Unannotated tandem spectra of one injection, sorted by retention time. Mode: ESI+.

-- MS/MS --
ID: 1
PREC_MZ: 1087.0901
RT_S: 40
166.0862 [19.47] 707.2488 [6.36] 793.5594 [4.44] 921.7776 [7.06] 922.0082 [100.00]
923.0143 [18.07] 924.0118 [8.37] 1025.0654 [8.37]

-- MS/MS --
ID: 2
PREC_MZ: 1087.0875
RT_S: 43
120.0762 [5.43] 166.0858 [24.39] 210.0490 [6.32] 599.2743 [6.98] 921.4998 [7.43]
921.8499 [6.98] 922.0091 [100.00] 923.0112 [31.27] 924.0092 [5.21] 943.9959 [4.66]

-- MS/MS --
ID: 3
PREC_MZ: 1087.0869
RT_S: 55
120.0804 [3.24] 164.0883 [2.11] 166.0872 [20.35] 167.0878 [2.11] 188.0715 [3.68]
526.0487 [2.28] 634.4844 [2.76] 800.9739 [2.18] 826.2231 [3.00] 922.0095 [100.00]
923.0120 [18.95] 924.0048 [4.26]

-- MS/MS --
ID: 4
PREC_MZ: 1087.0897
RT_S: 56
120.0798 [6.51] 121.0825 [2.40] 166.0855 [19.82] 167.0911 [2.77] 188.0722 [2.12]
694.4391 [3.18] 710.1221 [2.65] 763.5958 [2.93] 836.8798 [2.69] 840.0227 [2.69]
922.0089 [100.00] 922.8519 [2.65] 923.0096 [25.66] 924.0253 [2.93]

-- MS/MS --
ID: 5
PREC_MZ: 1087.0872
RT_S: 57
57.9998 [2.96] 81.9180 [3.30] 120.0839 [5.29] 166.0862 [27.98] 167.0886 [5.16]
188.0636 [3.17] 210.0475 [4.15] 353.1435 [3.05] 689.0972 [2.37] 717.6277 [2.96]
791.5668 [3.43] 921.8922 [2.71] 922.0098 [100.00] 923.0153 [27.05] 924.0093 [4.78]
1065.2372 [2.71]

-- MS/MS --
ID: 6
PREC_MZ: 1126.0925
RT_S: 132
118.0600 [14.10] 144.0801 [14.10] 146.0626 [11.79] 188.0689 [100.00] 188.0970 [10.25]
189.0634 [10.00] 205.0974 [65.62] 206.1031 [15.12] 249.1184 [12.05] 250.1140 [12.05]
527.1667 [15.12] 574.2885 [11.54] 696.1275 [11.79] 696.2744 [8.97] 761.4720 [15.12]
766.2134 [10.25] 821.0377 [11.54] 900.3928 [14.36] 911.0360 [8.72] 918.0759 [11.28]
922.0013 [26.42] 923.0015 [20.00] 924.0306 [9.74] 943.9614 [10.00] 967.2355 [11.28]
974.4578 [11.79] 1051.3595 [13.07] 1068.5493 [15.38]

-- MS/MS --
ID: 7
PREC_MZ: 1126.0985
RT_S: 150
104.0538 [3.84] 107.1404 [5.12] 130.0642 [4.67] 144.0753 [5.27] 145.0936 [5.49]
146.0590 [4.59] 157.8748 [3.61] 171.0655 [3.69] 173.0813 [3.84] 188.0700 [46.26]
188.1024 [5.94] 189.0865 [7.07] 205.0962 [100.00] 206.0978 [13.17] 207.0989 [7.82]
227.0776 [3.76] 249.0713 [3.84] 494.2499 [3.91] 599.1285 [3.99] 604.3170 [4.74]
690.7407 [5.87] 760.0133 [5.04] 801.3007 [4.59] 822.5249 [3.76] 901.0847 [3.84]
922.0134 [17.60] 923.0063 [4.67] 982.2736 [3.76]

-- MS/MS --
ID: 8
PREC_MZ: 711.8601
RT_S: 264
154.0862 [10.57] 209.0943 [15.92] 229.1533 [32.30] 230.1122 [16.22] 230.1636 [10.71]
244.1233 [22.33] 247.1393 [15.92] 286.1873 [11.76] 294.1762 [13.84] 323.1702 [13.99]
324.1707 [11.01] 331.1634 [19.95] 341.1774 [11.90] 386.1926 [11.46] 413.1908 [16.37]
428.2121 [100.00] 429.2172 [18.01] 441.7521 [11.76] 526.2632 [13.39] 550.7731 [15.17]
577.2913 [10.86] 583.3248 [12.50] 599.3059 [12.20] 643.3082 [11.76] 673.3378 [18.15]
698.3744 [11.01] 699.3874 [13.54] 709.3533 [13.39]

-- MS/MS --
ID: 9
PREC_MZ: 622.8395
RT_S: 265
159.1112 [14.87] 169.1295 [33.68] 183.1471 [21.69] 197.1291 [51.64] 198.1352 [20.87]
215.1429 [15.71] 216.1035 [19.84] 226.1225 [20.05] 229.1519 [52.70] 230.1135 [42.76]
245.1130 [100.00] 246.1178 [21.69] 263.1346 [15.28] 281.1453 [22.93] 288.1522 [15.71]
296.1976 [46.07] 326.1823 [20.66] 395.2637 [22.93] 396.2722 [20.66] 411.2655 [16.94]
425.2031 [17.35] 425.7591 [15.49] 493.2825 [16.94] 525.2878 [15.08] 545.2400 [24.38]
583.3239 [38.22] 584.3364 [22.52] 622.8416 [24.18]

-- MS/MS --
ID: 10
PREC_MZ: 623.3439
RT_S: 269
141.0726 [21.36] 169.1349 [32.80] 171.1483 [66.22] 197.1253 [22.60] 199.1097 [41.16]
199.1449 [100.00] 201.1490 [21.67] 215.1402 [28.78] 228.1010 [22.91] 229.1553 [36.83]
230.1117 [39.92] 246.1242 [29.72] 247.1299 [22.91] 253.1902 [29.41] 284.2008 [22.91]
296.2007 [21.36] 298.2123 [34.65] 304.8725 [22.60] 344.1775 [47.03] 370.1353 [21.36]
374.9738 [21.67] 383.2269 [23.52] 408.1872 [21.97] 428.2114 [27.85] 465.2626 [21.36]
474.7459 [27.85] 475.2403 [64.39] 608.7427 [22.28]

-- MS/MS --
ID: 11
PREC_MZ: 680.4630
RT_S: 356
140.0710 [19.39] 220.9317 [16.73] 235.1808 [19.39] 245.1838 [15.21] 289.1622 [17.11]
351.1703 [24.34] 367.0822 [16.36] 389.1170 [25.09] 392.8433 [22.06] 413.1223 [19.77]
414.2665 [21.29] 437.1949 [25.86] 437.2347 [20.54] 438.2122 [20.16] 467.0011 [16.36]
473.9692 [18.64] 478.8376 [15.59] 487.0813 [15.59] 540.9349 [24.34] 541.9895 [18.26]
565.8637 [19.01] 574.9653 [20.54] 607.4048 [17.11] 621.1956 [18.64] 622.8651 [17.49]
661.0922 [16.73] 678.4036 [17.49] 680.4574 [100.00]

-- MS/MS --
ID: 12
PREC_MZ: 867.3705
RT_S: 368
437.1881 [6.00] 453.0501 [2.39] 453.1667 [100.00] 454.1713 [24.60] 455.1676 [15.65]
456.1692 [3.22]

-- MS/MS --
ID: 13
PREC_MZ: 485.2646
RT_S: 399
53.0215 [5.86] 75.9564 [6.63] 90.0619 [6.85] 95.0977 [8.73] 111.0816 [5.97]
120.9655 [7.29] 125.1044 [7.29] 145.9978 [7.51] 195.0019 [11.60] 203.0653 [6.96]
206.1334 [6.19] 299.1311 [6.41] 308.2140 [6.08] 319.3091 [8.07] 325.2744 [21.66]
331.1787 [6.74] 341.1657 [6.63] 346.1555 [7.51] 347.1771 [7.29] 347.2557 [6.96]
424.7263 [7.29] 427.2245 [15.36] 442.1901 [6.41] 443.1867 [7.95] 445.2300 [100.00]
445.3026 [6.96] 446.2373 [19.56] 467.3688 [9.17]

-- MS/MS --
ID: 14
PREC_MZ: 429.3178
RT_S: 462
91.0550 [6.57] 111.0250 [7.93] 113.0935 [6.84] 140.1415 [7.66] 148.9599 [8.07]
154.9412 [7.53] 156.1337 [6.16] 163.9138 [6.02] 164.1098 [6.43] 170.8264 [8.34]
176.1548 [9.99] 179.1063 [10.26] 193.0420 [7.25] 195.0775 [7.93] 217.9603 [6.57]
280.1237 [11.22] 282.9555 [6.70] 287.1307 [6.70] 300.1082 [8.21] 301.1043 [6.57]
308.9717 [6.57] 318.3010 [7.53] 318.9716 [7.11] 321.2123 [9.30] 373.2321 [10.67]
381.4068 [7.93] 421.9081 [6.70] 429.3178 [100.00]

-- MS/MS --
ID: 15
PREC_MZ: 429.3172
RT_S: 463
71.9411 [3.95] 93.0711 [6.59] 118.0687 [7.68] 120.9547 [5.49] 131.0842 [4.72]
147.0228 [5.27] 153.1303 [6.15] 165.1378 [5.93] 186.1147 [5.16] 197.1431 [5.38]
204.0210 [7.46] 234.0450 [5.82] 237.0529 [3.84] 276.9222 [6.15] 283.2366 [4.94]
297.2465 [5.27] 313.2003 [6.81] 324.3243 [4.39] 325.3249 [4.50] 343.2287 [4.17]
371.1754 [5.82] 371.2416 [5.82] 372.1600 [6.04] 387.4639 [4.17] 419.9912 [5.71]
424.8000 [3.95] 426.8388 [6.59] 429.3189 [100.00]

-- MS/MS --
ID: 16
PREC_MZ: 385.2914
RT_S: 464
98.8898 [5.75] 98.9175 [6.74] 109.0606 [7.62] 109.1084 [6.08] 123.1156 [6.63]
134.0298 [5.52] 150.8413 [4.86] 151.1125 [5.86] 169.1573 [6.63] 227.0875 [4.75]
242.9942 [5.64] 273.1014 [4.97] 286.1313 [5.41] 288.1018 [7.84] 292.8145 [6.08]
303.1535 [6.52] 324.3247 [81.79] 325.3013 [5.97] 325.3305 [14.26] 325.3827 [7.40]
327.0772 [11.16] 331.2152 [5.86] 337.2956 [6.85] 348.3080 [5.19] 378.3228 [5.86]
383.2221 [7.29] 383.3194 [5.08] 385.2910 [100.00]

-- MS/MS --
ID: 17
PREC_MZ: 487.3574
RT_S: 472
107.0521 [16.26] 142.9680 [9.36] 164.9208 [15.52] 166.0895 [12.32] 177.0690 [10.10]
179.0798 [14.53] 193.0892 [12.56] 217.1014 [17.74] 219.0212 [10.10] 220.9702 [12.81]
229.1052 [12.56] 239.8099 [10.35] 244.0553 [9.61] 252.1114 [13.79] 267.0122 [14.28]
271.7104 [13.31] 289.8084 [12.07] 298.1590 [9.61] 308.8252 [16.75] 325.8789 [12.81]
369.1229 [13.31] 383.2807 [11.08] 400.9942 [9.36] 427.2581 [11.58] 449.2169 [9.61]
454.3762 [9.36] 461.2327 [14.28] 487.3568 [100.00]

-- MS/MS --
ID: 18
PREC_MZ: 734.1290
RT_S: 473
84.0969 [15.16] 86.0967 [12.79] 147.8364 [15.55] 166.1306 [11.22] 174.1869 [11.02]
313.2779 [18.31] 316.1740 [11.22] 353.2598 [10.63] 365.2185 [12.40] 377.2434 [10.43]
385.2370 [12.01] 403.1907 [11.61] 453.1821 [10.83] 463.3143 [10.43] 467.1976 [12.01]
468.2353 [10.63] 478.3030 [13.78] 478.7770 [11.42] 494.9048 [11.22] 567.7431 [10.24]
589.5138 [12.21] 590.5089 [15.36] 591.5316 [100.00] 592.5361 [26.17] 638.3470 [10.24]
691.9437 [12.01] 731.5255 [10.43] 732.5536 [21.46]

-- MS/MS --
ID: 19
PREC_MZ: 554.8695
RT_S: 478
125.1444 [39.66] 133.1086 [30.71] 161.1288 [27.93] 225.8670 [33.50] 233.1185 [28.48]
245.1248 [34.63] 247.3052 [36.86] 283.1498 [36.86] 290.1469 [31.84] 308.1539 [32.40]
311.1632 [27.93] 313.1980 [34.63] 313.2356 [27.36] 357.1976 [34.63] 364.2010 [36.86]
380.3092 [27.36] 381.3488 [27.93] 389.2572 [50.27] 404.9969 [34.63] 429.2780 [36.86]
435.1342 [31.84] 494.2788 [29.61] 498.3425 [30.16] 505.3341 [32.97] 519.3639 [32.40]
539.3967 [35.73] 545.3550 [30.16] 554.8707 [100.00]

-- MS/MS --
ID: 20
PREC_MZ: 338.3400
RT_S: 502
64.9199 [11.41] 96.0403 [9.36] 108.0581 [18.26] 117.0664 [15.53] 124.0482 [11.87]
124.0816 [15.30] 127.9127 [14.16] 128.0476 [10.50] 137.0966 [22.61] 137.1152 [13.46]
147.9935 [9.13] 149.8639 [11.19] 150.1025 [12.78] 152.1038 [12.56] 164.1099 [13.46]
184.0027 [11.65] 185.2127 [10.96] 194.0816 [19.63] 194.1901 [14.16] 195.0890 [13.01]
196.0951 [13.01] 197.1125 [7.76] 203.0313 [13.01] 210.1572 [8.22] 224.1268 [100.00]
225.1302 [19.18] 225.1654 [15.30] 336.2515 [29.22]

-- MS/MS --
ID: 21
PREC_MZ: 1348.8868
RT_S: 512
317.1992 [14.05] 353.2710 [18.66] 433.4937 [10.14] 443.0447 [9.45] 519.2734 [10.60]
659.1518 [9.22] 664.1784 [9.91] 664.4381 [14.28] 665.4701 [10.14] 673.0144 [10.37]
677.0327 [9.68] 680.4388 [20.28] 681.4044 [9.68] 682.4281 [13.60] 685.0427 [11.29]
685.4316 [100.00] 685.5513 [9.91] 686.3181 [11.98] 686.4332 [46.31] 687.4382 [23.73]
687.5308 [11.29] 688.4431 [9.22] 904.9209 [9.91] 969.4200 [9.68] 1016.5685 [12.21]
1019.2514 [10.37] 1323.1499 [9.45] 1348.9053 [15.89]

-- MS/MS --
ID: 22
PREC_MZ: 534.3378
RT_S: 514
135.0006 [10.91] 143.0298 [14.15] 195.0527 [13.68] 241.7935 [14.61] 249.1280 [15.31]
252.0515 [12.30] 258.1955 [12.52] 275.0202 [12.30] 278.1610 [12.99] 307.0915 [11.37]
327.7262 [13.22] 337.2447 [12.07] 353.1702 [11.14] 359.2520 [12.52] 371.2534 [13.45]
389.3016 [11.37] 402.0101 [11.14] 418.5018 [14.84] 419.2382 [14.61] 422.2156 [30.15]
423.2102 [16.24] 475.2949 [17.64] 478.2706 [16.24] 479.2804 [17.64] 497.2735 [12.52]
524.2229 [11.37] 532.2183 [11.60] 534.3373 [100.00]

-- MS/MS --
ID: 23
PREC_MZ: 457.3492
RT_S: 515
81.0711 [11.70] 107.0912 [7.90] 132.9436 [6.54] 134.0276 [8.81] 135.1161 [5.62]
137.0571 [6.08] 139.1152 [7.29] 147.0784 [9.27] 153.0247 [5.32] 165.1456 [5.01]
177.0506 [10.64] 181.1181 [7.29] 238.1536 [4.71] 239.1086 [7.90] 284.2682 [9.27]
301.1357 [6.69] 306.9243 [6.23] 316.1840 [7.90] 326.7660 [8.66] 341.0008 [8.97]
368.3481 [8.36] 371.2688 [6.54] 399.1891 [6.23] 413.2547 [8.51] 414.2548 [9.58]
454.5289 [4.71] 454.7620 [4.71] 457.3486 [100.00]

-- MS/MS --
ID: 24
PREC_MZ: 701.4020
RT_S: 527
83.0809 [8.03] 96.0890 [8.27] 111.1131 [7.78] 155.0082 [7.04] 165.1634 [7.04]
191.1246 [6.67] 219.1654 [6.54] 237.1116 [6.42] 239.2318 [8.89] 251.2379 [8.15]
260.1316 [6.30] 282.2807 [11.36] 294.2852 [7.28] 301.2322 [6.17] 325.2799 [7.28]
362.2688 [7.65] 380.1739 [7.16] 384.7338 [6.79] 399.8804 [6.30] 423.2734 [6.17]
446.2052 [8.39] 563.1613 [6.17] 563.5028 [100.00] 563.5718 [8.39] 563.5900 [6.54]
564.5036 [20.25] 582.4258 [7.04] 699.4701 [6.42]

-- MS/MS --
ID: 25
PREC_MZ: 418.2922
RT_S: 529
97.1011 [7.54] 111.0419 [9.72] 129.9942 [12.30] 135.0838 [6.95] 139.0777 [12.50]
151.0956 [8.14] 160.1110 [8.93] 162.9077 [11.31] 177.1247 [8.33] 182.1121 [8.53]
204.9310 [10.31] 234.1153 [8.14] 245.2775 [11.90] 271.1505 [9.72] 279.1169 [10.12]
282.2208 [8.93] 302.1164 [8.93] 306.1767 [16.66] 307.1718 [10.52] 308.1760 [9.33]
358.1641 [8.93] 363.1777 [10.52] 363.2308 [13.49] 371.2268 [8.33] 372.2387 [7.74]
416.2805 [9.92] 416.4265 [8.53] 418.2911 [100.00]

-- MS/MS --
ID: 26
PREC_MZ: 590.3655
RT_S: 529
88.9842 [8.24] 123.1180 [9.39] 140.1371 [10.81] 171.1101 [8.50] 216.1329 [9.91]
218.1573 [10.04] 226.1332 [10.30] 236.1302 [11.58] 238.1476 [8.75] 244.1289 [21.88]
250.1679 [8.50] 255.2335 [9.27] 262.1431 [12.10] 273.9697 [10.94] 278.1342 [18.53]
280.1513 [39.38] 281.1380 [12.87] 292.2198 [9.14] 310.3085 [11.33] 418.2162 [20.20]
474.2726 [9.01] 476.2274 [8.50] 484.5319 [8.62] 530.3441 [51.61] 531.3471 [8.50]
541.1946 [9.52] 588.3456 [12.74] 590.3627 [100.00]

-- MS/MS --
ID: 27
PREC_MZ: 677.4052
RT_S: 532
80.9511 [8.37] 109.1022 [7.67] 166.1741 [7.20] 192.0216 [6.84] 221.1121 [7.07]
227.2374 [6.02] 333.0885 [6.84] 337.0937 [7.07] 426.1617 [6.60] 439.1970 [6.49]
495.2617 [61.82] 496.2743 [15.69] 551.3323 [85.84] 552.3281 [21.70] 557.3654 [8.37]
565.3251 [6.25] 575.8478 [7.90] 606.8811 [7.67] 607.3928 [100.00] 608.3871 [30.54]
608.4983 [7.78] 663.4533 [44.34] 664.4499 [27.83] 674.5366 [6.25] 675.3630 [6.84]
675.4054 [10.97] 675.4738 [6.60] 677.4011 [7.90]

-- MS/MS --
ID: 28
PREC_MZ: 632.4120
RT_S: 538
131.0365 [6.72] 165.0919 [7.18] 188.0753 [6.95] 248.1719 [8.58] 266.1248 [7.65]
270.1074 [6.72] 301.2113 [20.17] 308.1505 [7.07] 359.2142 [7.42] 364.2504 [8.23]
373.1595 [6.72] 390.1375 [6.84] 408.1618 [9.39] 413.2801 [6.95] 414.2749 [6.95]
458.2405 [7.18] 460.2651 [24.56] 461.2712 [10.31] 465.2929 [7.53] 503.1057 [6.72]
519.2778 [12.05] 520.2936 [11.36] 521.2908 [10.20] 572.3906 [37.55] 573.3961 [7.53]
611.4146 [8.81] 629.4130 [10.20] 632.4130 [100.00]

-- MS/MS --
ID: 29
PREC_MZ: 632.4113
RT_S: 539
209.0807 [11.11] 238.1503 [11.44] 242.8455 [9.80] 250.1840 [10.30] 251.0922 [16.35]
266.1422 [9.80] 277.1439 [12.26] 301.2157 [28.44] 308.1471 [18.30] 331.2332 [9.97]
373.2271 [9.80] 440.2703 [10.13] 458.2616 [11.27] 460.2655 [36.11] 461.2657 [16.83]
463.2352 [9.97] 486.3138 [9.97] 519.9028 [11.27] 520.2836 [14.38] 570.3781 [10.13]
572.3928 [16.50] 572.4644 [12.59] 573.4021 [14.54] 576.3818 [9.97] 576.3925 [15.84]
629.4203 [14.05] 630.4116 [20.91] 632.4120 [100.00]

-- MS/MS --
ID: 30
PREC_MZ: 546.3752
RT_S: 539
84.0841 [12.76] 86.0920 [9.56] 121.0968 [10.40] 135.1160 [11.41] 149.0594 [10.91]
151.0758 [10.74] 162.9100 [10.91] 173.0997 [10.57] 235.1320 [9.90] 276.1585 [32.37]
288.1591 [9.90] 312.1703 [10.06] 322.1248 [10.91] 323.1285 [11.24] 378.1913 [11.24]
395.0213 [11.07] 398.0853 [10.24] 432.2381 [13.59] 434.2518 [23.66] 435.2557 [13.76]
436.2538 [12.25] 438.2395 [13.43] 492.6824 [15.10] 543.3786 [18.46] 543.7079 [9.73]
543.9443 [14.10] 544.2968 [10.06] 546.3746 [100.00]

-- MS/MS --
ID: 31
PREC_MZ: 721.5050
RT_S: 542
108.0850 [11.00] 118.0623 [11.57] 164.0042 [11.71] 233.1519 [9.28] 248.2095 [9.14]
265.2499 [10.71] 303.1952 [9.28] 321.2696 [9.57] 337.0973 [9.28] 495.2681 [13.43]
546.3027 [10.14] 551.3318 [20.29] 552.3307 [25.71] 560.3542 [9.86] 576.5098 [18.01]
577.5159 [58.45] 578.5135 [13.57] 579.5314 [18.99] 606.3149 [9.57] 607.3830 [29.57]
608.3845 [23.72] 663.4572 [21.00] 664.4434 [13.85] 670.1345 [9.86] 685.4321 [100.00]
686.4426 [12.43] 718.4441 [34.72] 719.4595 [47.71]

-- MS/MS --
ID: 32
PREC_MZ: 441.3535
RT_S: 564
90.9754 [5.70] 109.1021 [7.32] 124.1235 [7.32] 133.1429 [6.79] 141.1010 [7.32]
162.9988 [10.72] 167.0361 [6.38] 180.9012 [8.14] 183.0654 [8.28] 207.1507 [9.23]
231.1829 [7.19] 233.0941 [5.56] 237.1053 [7.06] 245.1557 [7.60] 274.1371 [7.06]
275.0430 [9.77] 281.2227 [5.43] 288.1253 [9.23] 293.1104 [5.56] 310.3010 [7.46]
331.1030 [6.79] 371.1611 [7.06] 404.4647 [7.32] 419.2785 [7.06] 428.2363 [5.43]
439.4197 [8.69] 439.5156 [7.32] 441.3534 [100.00]

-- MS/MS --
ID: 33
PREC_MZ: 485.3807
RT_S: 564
97.0990 [8.42] 107.9713 [13.20] 108.0891 [12.38] 128.0723 [9.41] 133.0993 [6.76]
153.0049 [11.55] 166.0843 [7.92] 184.9909 [9.57] 195.1358 [6.60] 259.1512 [8.75]
307.2549 [7.43] 346.9547 [6.93] 353.1436 [6.93] 361.9243 [9.57] 366.3626 [10.56]
375.1510 [7.43] 377.2059 [8.91] 377.2165 [8.42] 404.3967 [8.25] 417.2417 [7.59]
443.2535 [8.25] 460.3490 [6.43] 460.3827 [8.25] 463.2411 [9.08] 483.3154 [6.93]
483.4160 [6.76] 483.4684 [8.42] 485.3799 [100.00]

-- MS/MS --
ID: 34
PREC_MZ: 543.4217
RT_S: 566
87.1002 [18.96] 133.0650 [22.80] 133.0902 [15.93] 139.0715 [16.48] 155.0725 [20.06]
156.0653 [17.58] 179.1117 [17.03] 179.9108 [15.66] 185.0806 [31.05] 197.0763 [16.48]
221.0795 [15.93] 225.0789 [15.93] 231.1981 [15.66] 241.1262 [18.41] 245.1777 [15.38]
258.1322 [15.38] 283.2635 [17.31] 313.1898 [16.21] 325.1723 [19.23] 352.2404 [16.76]
370.2581 [18.41] 377.3183 [17.03] 399.1453 [17.03] 432.2267 [16.48] 486.3711 [16.48]
540.8566 [17.86] 541.5120 [18.13] 543.4200 [100.00]

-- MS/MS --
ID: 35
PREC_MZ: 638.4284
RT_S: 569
87.0436 [100.00] 95.0899 [33.03] 117.0900 [46.09] 118.0902 [31.30] 133.0832 [40.87]
145.0879 [42.60] 203.1250 [80.42] 229.1361 [58.25] 251.0831 [28.27] 288.1763 [28.69]
291.2176 [38.70] 319.2046 [50.44] 334.1846 [29.57] 352.1654 [38.26] 383.0467 [31.30]
418.2632 [28.69] 424.2959 [31.74] 436.3163 [28.69] 554.3978 [36.52] 593.5941 [28.27]
597.0184 [30.86] 633.4235 [32.18] 634.4225 [33.91] 634.7550 [28.69] 635.3713 [51.32]
635.4081 [67.38] 636.2183 [32.18] 636.4072 [61.33]

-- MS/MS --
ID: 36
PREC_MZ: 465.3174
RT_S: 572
97.1050 [12.23] 117.0450 [10.65] 129.0710 [13.22] 141.0544 [19.73] 176.0652 [9.47]
183.0602 [11.44] 185.9006 [9.47] 192.9511 [11.64] 224.1554 [8.28] 249.2284 [13.01]
292.1550 [10.25] 294.2826 [12.03] 295.2006 [10.46] 324.1730 [10.46] 350.9694 [13.01]
351.1742 [19.32] 353.1914 [34.13] 362.7684 [8.48] 393.6833 [10.25] 406.3583 [8.48]
407.2308 [8.28] 409.2527 [13.22] 446.3858 [13.01] 458.0192 [9.86] 462.3947 [9.27]
463.1859 [10.85] 463.2985 [22.29] 465.3175 [100.00]

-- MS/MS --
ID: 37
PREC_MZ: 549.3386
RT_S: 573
79.0681 [16.43] 121.0672 [20.65] 139.0776 [28.64] 165.0550 [57.96] 166.0574 [15.97]
167.0695 [24.18] 176.0705 [23.24] 183.0651 [74.66] 185.0801 [50.24] 201.0731 [23.01]
235.1078 [19.71] 265.0648 [38.96] 298.3401 [23.24] 317.1779 [16.91] 331.0707 [15.97]
377.1973 [25.59] 379.2109 [20.89] 395.8477 [15.97] 429.3440 [16.66] 434.2552 [15.97]
437.2112 [23.47] 439.2329 [32.62] 487.3493 [21.13] 489.3240 [47.41] 491.3397 [25.83]
546.3745 [74.41] 547.3773 [69.24] 549.3376 [100.00]

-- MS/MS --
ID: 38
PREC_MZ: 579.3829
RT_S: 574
135.1253 [5.08] 147.9136 [4.64] 150.1536 [6.13] 181.0832 [5.44] 193.0808 [5.52]
197.7885 [5.00] 208.9055 [5.26] 232.1421 [5.17] 238.1105 [10.34] 291.1771 [5.26]
312.3003 [4.82] 335.1268 [5.35] 341.1841 [4.73] 355.2127 [4.73] 362.2346 [5.08]
424.1571 [4.73] 437.2182 [4.82] 466.2489 [9.11] 467.0055 [5.17] 467.2637 [7.10]
468.2610 [6.66] 532.0575 [5.17] 533.3284 [4.73] 537.3057 [100.00] 538.3110 [23.23]
539.3122 [8.41] 577.3751 [15.33] 579.3767 [20.95]

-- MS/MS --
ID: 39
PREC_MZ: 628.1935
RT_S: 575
87.0429 [31.86] 117.0922 [33.62] 131.8615 [27.88] 223.0580 [75.24] 225.1057 [27.44]
242.1057 [26.54] 261.1681 [26.54] 266.1384 [64.16] 267.1469 [27.88] 297.0846 [56.64]
355.0664 [91.16] 356.0698 [54.44] 371.1002 [100.00] 372.1043 [35.84] 380.2470 [26.10]
385.1570 [33.62] 387.2292 [29.20] 397.2688 [26.54] 429.0918 [42.48] 436.2640 [28.32]
438.2830 [41.60] 445.1277 [44.70] 491.0556 [26.10] 515.3395 [38.50] 542.0220 [26.54]
585.3558 [27.88] 624.6439 [31.86] 626.3877 [25.66]

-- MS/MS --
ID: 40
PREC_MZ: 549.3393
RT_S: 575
123.0450 [10.61] 137.0569 [28.25] 165.0549 [29.79] 166.0587 [11.30] 167.0697 [10.61]
183.0638 [40.41] 189.0185 [10.96] 219.1005 [11.99] 222.1537 [10.44] 225.0847 [11.82]
248.2469 [10.44] 282.2672 [10.27] 309.2793 [10.27] 317.1729 [10.96] 376.1859 [12.84]
377.1952 [21.40] 437.2135 [22.95] 439.2294 [14.72] 465.3186 [16.44] 486.3514 [14.38]
487.4235 [11.47] 488.4027 [11.47] 489.3186 [27.39] 490.3217 [15.23] 494.2766 [10.44]
546.3674 [35.11] 547.3780 [23.46] 549.3392 [100.00]

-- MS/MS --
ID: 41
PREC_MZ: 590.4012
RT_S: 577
105.0723 [12.29] 111.0753 [16.59] 133.0994 [14.87] 146.1564 [12.29] 161.1312 [13.15]
177.0891 [19.62] 193.1206 [12.72] 237.1543 [13.57] 260.0866 [11.21] 262.0266 [11.21]
265.1697 [12.29] 309.2060 [15.52] 309.3262 [21.34] 310.3060 [15.52] 327.3293 [12.07]
405.2008 [12.07] 447.2849 [13.37] 448.3828 [11.21] 477.3728 [12.50] 478.2419 [24.78]
478.2768 [13.37] 479.2700 [16.38] 507.7455 [14.01] 553.3736 [11.85] 573.3981 [16.59]
574.7318 [13.37] 588.5466 [18.10] 590.3987 [100.00]

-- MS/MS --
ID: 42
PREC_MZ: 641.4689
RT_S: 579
59.9094 [13.38] 89.0615 [13.72] 205.0823 [12.87] 207.1397 [21.26] 215.1229 [11.15]
234.1481 [74.95] 239.0963 [11.15] 245.7539 [10.98] 262.1417 [57.13] 265.1509 [14.58]
280.1527 [100.00] 281.1575 [36.01] 299.1714 [11.66] 320.1587 [16.13] 322.1495 [10.98]
365.2000 [19.04] 395.3338 [13.38] 438.2790 [11.49] 452.3149 [12.70] 474.2909 [23.16]
477.3186 [60.55] 478.3200 [21.09] 534.2974 [12.52] 538.2708 [12.18] 586.4140 [16.13]
620.7501 [12.18] 639.4279 [18.36] 639.6677 [12.01]

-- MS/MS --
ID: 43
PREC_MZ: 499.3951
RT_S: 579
87.0446 [16.08] 123.0804 [12.99] 151.0002 [10.52] 164.1176 [13.20] 181.9483 [8.04]
195.0610 [12.78] 220.1347 [10.31] 223.1000 [18.97] 314.8703 [8.25] 325.2154 [8.87]
335.2616 [10.52] 365.1463 [12.16] 371.1538 [11.55] 386.3107 [11.34] 389.7057 [11.34]
397.2358 [14.84] 398.2482 [12.99] 440.2831 [7.63] 442.3001 [6.81] 457.2793 [7.01]
459.2113 [8.04] 461.3907 [12.16] 465.3435 [7.21] 472.3307 [7.21] 496.2368 [8.25]
496.3425 [10.31] 497.3728 [12.57] 499.3965 [100.00]

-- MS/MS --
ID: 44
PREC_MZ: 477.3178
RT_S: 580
125.0954 [8.47] 153.0544 [46.29] 178.8748 [9.67] 193.1055 [11.22] 197.1514 [9.84]
198.0960 [8.81] 213.0024 [10.36] 216.1005 [8.81] 227.1682 [10.36] 236.1297 [10.53]
243.1978 [10.02] 252.8566 [9.84] 253.0684 [11.40] 259.0935 [9.33] 293.1750 [10.88]
304.1163 [9.50] 307.1119 [10.02] 310.0103 [10.71] 311.2950 [37.65] 323.2105 [11.40]
365.1912 [27.81] 366.1951 [14.50] 397.3160 [8.47] 417.2972 [24.87] 417.3552 [8.98]
439.5196 [8.64] 455.9661 [10.36] 477.3194 [100.00]

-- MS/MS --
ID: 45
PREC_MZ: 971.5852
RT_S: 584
99.0758 [12.41] 260.1668 [31.37] 291.1874 [14.99] 307.2029 [13.82] 456.1747 [14.51]
515.4841 [12.65] 538.4137 [12.65] 561.3877 [17.80] 621.3347 [13.35] 685.4329 [17.57]
690.3966 [12.65] 707.4611 [13.35] 767.3810 [14.05] 857.4414 [38.87] 858.4427 [28.34]
859.4619 [16.86] 896.4905 [22.95] 897.5099 [100.00] 898.5191 [64.40] 899.5110 [18.26]
900.5405 [22.25] 915.5131 [24.58] 916.5834 [16.16] 947.5347 [17.33] 953.5735 [16.39]
967.6280 [22.25] 969.6094 [13.59] 971.5773 [35.35]

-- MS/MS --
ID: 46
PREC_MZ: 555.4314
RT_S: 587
163.1103 [10.68] 181.1227 [4.86] 190.1236 [26.95] 197.0835 [6.54] 206.1165 [8.95]
208.1344 [20.25] 209.1149 [9.73] 209.1375 [5.82] 216.0991 [6.26] 234.1130 [7.72]
236.1271 [100.00] 237.1292 [15.71] 252.1250 [16.72] 254.1369 [48.93] 303.1519 [5.15]
334.1265 [11.80] 386.2305 [8.72] 391.2804 [51.07] 392.2849 [17.50] 393.2866 [7.50]
443.2838 [5.65] 446.2478 [5.31] 448.2595 [6.26] 498.3510 [7.50] 499.3591 [5.48]
552.3364 [8.50] 553.3297 [7.78] 553.3857 [4.75]

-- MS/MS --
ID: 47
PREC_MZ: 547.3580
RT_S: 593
104.1289 [16.37] 117.0771 [12.93] 130.8635 [14.75] 149.0281 [15.15] 156.1387 [11.52]
157.0836 [100.00] 158.0876 [12.32] 165.0892 [12.52] 174.1238 [11.92] 189.0142 [10.30]
202.7905 [13.54] 252.2659 [12.73] 254.8331 [11.52] 278.8309 [11.72] 279.1430 [13.33]
301.1369 [19.80] 322.1465 [10.30] 324.1413 [11.11] 336.3105 [10.71] 371.1688 [12.12]
413.2645 [93.12] 414.2647 [38.79] 415.2724 [17.98] 445.9613 [11.32] 509.3278 [11.52]
545.3729 [14.75] 545.4293 [10.30] 547.3502 [15.76]

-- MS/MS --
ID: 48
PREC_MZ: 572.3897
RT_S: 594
174.1264 [11.80] 175.1077 [10.77] 181.0858 [10.94] 192.0958 [10.94] 193.1175 [10.77]
202.1197 [18.75] 203.1270 [10.42] 221.1168 [14.76] 230.1161 [21.53] 247.9024 [11.63]
248.1280 [21.35] 249.1263 [20.14] 266.1380 [11.29] 267.1410 [12.84] 348.1429 [24.83]
354.3438 [11.11] 399.7409 [10.77] 400.2448 [26.05] 401.2471 [17.71] 413.2533 [10.42]
457.9720 [10.77] 460.2589 [28.12] 461.2723 [15.80] 512.3716 [29.69] 513.3758 [10.59]
569.4241 [30.20] 570.4305 [21.01] 572.3896 [100.00]

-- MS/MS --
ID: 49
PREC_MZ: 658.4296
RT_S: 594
124.0504 [12.35] 187.1222 [12.55] 189.0797 [11.57] 199.1242 [13.92] 237.1512 [12.55]
257.1103 [13.33] 258.1505 [11.57] 267.0932 [11.18] 270.9701 [12.74] 295.1870 [11.18]
351.2447 [13.33] 368.2752 [13.72] 373.0324 [10.78] 414.2583 [10.98] 424.2701 [12.74]
447.3646 [12.55] 463.3438 [11.18] 479.0419 [11.18] 486.2874 [12.16] 490.2540 [12.35]
493.2958 [12.16] 599.4368 [12.94] 607.3885 [13.72] 615.4119 [13.53] 650.3055 [12.94]
655.4644 [32.54] 656.4619 [20.79] 658.4264 [100.00]

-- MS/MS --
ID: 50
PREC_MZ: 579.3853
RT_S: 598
107.9672 [7.12] 121.0990 [7.82] 176.0677 [5.81] 177.1641 [5.61] 189.0961 [5.71]
193.0879 [8.12] 195.0997 [5.81] 227.8970 [5.91] 242.9445 [6.51] 269.1243 [6.01]
271.0028 [5.61] 283.2666 [6.01] 308.2837 [6.21] 323.1641 [5.51] 364.1817 [7.12]
371.1496 [5.81] 404.2568 [6.11] 463.9259 [5.71] 465.2421 [8.62] 467.2617 [15.53]
468.2536 [8.82] 474.3673 [9.22] 506.5499 [5.91] 519.3848 [8.22] 536.3441 [6.71]
559.3800 [6.92] 577.3693 [60.40] 579.3836 [100.00]

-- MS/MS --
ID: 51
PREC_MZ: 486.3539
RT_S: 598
132.0099 [14.53] 139.0798 [12.18] 149.0666 [12.18] 164.9232 [12.39] 184.1266 [10.25]
185.1261 [13.46] 186.1309 [12.39] 199.0990 [10.04] 209.1209 [10.89] 256.2567 [10.25]
262.1077 [11.11] 265.0639 [14.10] 279.2293 [10.89] 331.1811 [15.17] 347.2510 [10.25]
370.2119 [16.88] 373.1937 [10.68] 374.2297 [60.25] 377.1848 [10.47] 377.2794 [10.89]
399.2839 [10.89] 415.3596 [11.54] 428.2938 [13.46] 433.2449 [11.11] 483.3617 [30.76]
484.2948 [10.25] 484.4596 [10.68] 486.3510 [100.00]

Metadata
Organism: Pseudomonas aeruginosa
Instrument: maXis
Preparation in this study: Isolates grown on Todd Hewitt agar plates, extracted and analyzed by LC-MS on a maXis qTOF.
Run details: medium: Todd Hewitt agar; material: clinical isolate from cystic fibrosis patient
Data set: CF Strains Todd Hewitt Agar
Accession: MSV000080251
